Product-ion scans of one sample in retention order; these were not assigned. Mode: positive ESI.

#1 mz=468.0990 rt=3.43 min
203.180  4%; 207.058  6%; 219.021  6%; 225.071  13%; 242.158  6%; 244.157  5%
247.047  100%; 248.047  6%; 253.044  19%; 255.051  4%; 265.066  6%; 273.055  6%
274.057  7%; 435.494  5%

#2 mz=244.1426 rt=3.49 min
116.050  12%; 146.051  11%; 158.061  18%; 159.068  100%; 160.069  11%; 162.057  30%
167.059  10%; 172.075  52%; 173.084  32%; 175.063  14%; 176.070  9%; 184.082  17%
185.082  9%; 186.054  11%; 188.063  8%; 196.075  12%; 197.094  8%; 198.090  22%
200.106  8%; 212.102  15%; 213.117  11%; 242.156  19%

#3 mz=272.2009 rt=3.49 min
102.976  6%; 121.103  5%; 159.069  21%; 160.070  9%; 168.090  6%; 170.055  7%
172.075  24%; 173.086  18%; 174.085  7%; 175.062  6%; 184.076  19%; 185.075  7%
186.086  15%; 188.080  6%; 211.912  5%; 231.933  13%; 270.188  27%; 272.198  100%

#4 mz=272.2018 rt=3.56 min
159.068  58%; 160.077  7%; 168.082  5%; 169.083  4%; 172.076  27%; 173.085  13%
175.056  20%; 184.077  19%; 184.167  6%; 185.078  12%; 186.075  7%; 198.115  6%
199.105  7%; 200.102  6%; 256.164  4%; 270.183  24%; 272.201  100%

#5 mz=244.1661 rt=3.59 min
105.036  4%; 120.080  4%; 146.058  12%; 154.066  4%; 156.074  9%; 158.054  5%
159.067  70%; 160.071  5%; 162.055  5%; 168.074  6%; 172.074  14%; 173.079  5%
175.066  7%; 184.077  17%; 185.081  10%; 186.110  6%; 187.067  4%; 199.094  5%
200.102  4%; 214.089  4%; 242.160  9%; 244.169  100%

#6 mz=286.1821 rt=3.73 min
110.066  9%; 129.064  10%; 154.075  10%; 159.070  37%; 160.082  8%; 162.052  15%
170.113  8%; 172.075  19%; 173.086  8%; 175.057  21%; 184.077  27%; 185.084  20%
198.092  29%; 200.069  9%; 215.098  11%; 240.140  11%; 241.113  10%; 268.164  15%
270.186  58%; 271.196  10%; 284.196  15%; 286.179  100%

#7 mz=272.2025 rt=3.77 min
158.061  3%; 159.067  60%; 160.071  14%; 165.817  3%; 168.080  4%; 172.076  23%
173.081  5%; 175.058  3%; 183.062  3%; 184.074  22%; 185.081  12%; 186.086  4%
188.072  5%; 198.093  3%; 202.091  3%; 213.157  4%; 245.033  3%; 270.183  34%
272.200  100%

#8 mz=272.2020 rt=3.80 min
133.056  2%; 143.098  3%; 146.055  2%; 158.063  3%; 159.070  33%; 160.074  7%
162.039  2%; 169.090  2%; 172.076  21%; 173.084  5%; 174.083  4%; 175.064  8%
176.067  2%; 177.049  2%; 178.128  2%; 184.076  18%; 185.084  17%; 186.086  6%
188.073  5%; 262.919  2%; 270.183  38%; 272.200  100%

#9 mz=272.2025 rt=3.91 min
130.058  3%; 158.059  4%; 159.068  56%; 160.072  6%; 161.075  3%; 168.077  3%
172.075  25%; 173.081  3%; 175.058  3%; 184.076  35%; 185.082  14%; 186.091  10%
187.096  5%; 198.097  4%; 199.094  3%; 270.186  54%; 272.202  100%

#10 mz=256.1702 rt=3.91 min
146.061  21%; 154.064  18%; 156.085  22%; 158.060  22%; 159.069  80%; 160.074  33%
162.053  15%; 166.066  13%; 169.084  14%; 172.076  41%; 174.051  29%; 175.065  21%
183.067  28%; 184.077  60%; 185.082  16%; 186.061  31%; 198.090  100%; 199.103  13%
212.108  20%; 234.933  13%; 240.137  23%; 256.168  38%

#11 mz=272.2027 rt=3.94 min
146.059  2%; 147.066  3%; 158.057  5%; 159.068  45%; 160.072  12%; 168.079  3%
169.084  3%; 172.074  26%; 173.081  7%; 175.066  5%; 184.076  21%; 185.082  18%
186.089  5%; 188.070  3%; 198.090  5%; 270.186  35%; 272.201  100%

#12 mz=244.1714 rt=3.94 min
132.079  3%; 146.059  3%; 147.068  3%; 158.057  3%; 159.069  46%; 160.071  5%
162.054  3%; 168.085  6%; 172.074  21%; 173.082  5%; 175.067  4%; 184.075  53%
185.083  30%; 186.087  8%; 187.090  3%; 198.091  3%; 242.153  39%; 244.169  100%

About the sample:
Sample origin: Pseudomonas aeruginosa
Instrument: microTOF LC
Sample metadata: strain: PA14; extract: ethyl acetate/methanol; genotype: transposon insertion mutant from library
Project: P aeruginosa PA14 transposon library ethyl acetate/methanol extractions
